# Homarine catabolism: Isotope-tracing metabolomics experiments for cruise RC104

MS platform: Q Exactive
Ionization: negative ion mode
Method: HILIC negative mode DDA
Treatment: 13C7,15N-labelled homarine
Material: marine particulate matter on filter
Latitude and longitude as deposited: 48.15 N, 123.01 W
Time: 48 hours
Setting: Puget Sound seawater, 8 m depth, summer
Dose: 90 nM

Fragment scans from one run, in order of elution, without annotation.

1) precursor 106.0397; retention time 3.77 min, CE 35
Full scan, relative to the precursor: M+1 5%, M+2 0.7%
59.9953 1
64.0181 11
65.0133 15
79.0289 1
106.0399 100

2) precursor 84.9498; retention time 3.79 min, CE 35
68.9550 5
84.9499 100

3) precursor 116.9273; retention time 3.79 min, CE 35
59.0126 1
73.0281 1
90.0084 1
99.9245 19
116.9273 100

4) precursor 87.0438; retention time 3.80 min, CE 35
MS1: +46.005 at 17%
57.0501 1
58.0375 1
64.0699 1
79.0318 1
81.1122 1
82.8655 1
82.8949 1
87.0439 100

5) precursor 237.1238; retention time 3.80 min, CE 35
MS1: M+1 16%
61.0831 1
64.8982 1
73.9366 1
150.1274 1
179.1072 1
193.1339 7
210.0791 1
237.1241 100

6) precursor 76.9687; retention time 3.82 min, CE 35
59.9661 3
59.9841 4
76.9688 100

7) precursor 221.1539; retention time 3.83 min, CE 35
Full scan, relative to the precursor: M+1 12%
71.0492 1
73.0395 1
74.0234 1
77.9717 1
85.0395 2
101.0433 1
118.0192 1
127.0755 1
134.0367 1
151.0751 1
164.0831 1
177.0909 1
207.1384 1
217.0145 1
221.1542 100

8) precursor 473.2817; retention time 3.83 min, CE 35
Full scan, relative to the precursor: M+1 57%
92.1210 1
202.9396 1
205.1592 7
234.7541 1
267.1145 1
279.9814 1
359.1785 1
381.2312 1
405.4568 1
457.2504 4
473.2824 100

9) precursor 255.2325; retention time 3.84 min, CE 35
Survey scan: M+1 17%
255.2328 100

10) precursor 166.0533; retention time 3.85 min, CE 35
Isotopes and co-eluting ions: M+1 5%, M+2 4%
79.9561 47
80.9639 4
166.0535 100

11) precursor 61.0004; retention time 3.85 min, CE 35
60.9919 100

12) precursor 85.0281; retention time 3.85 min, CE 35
68.9551 100
85.0282 70
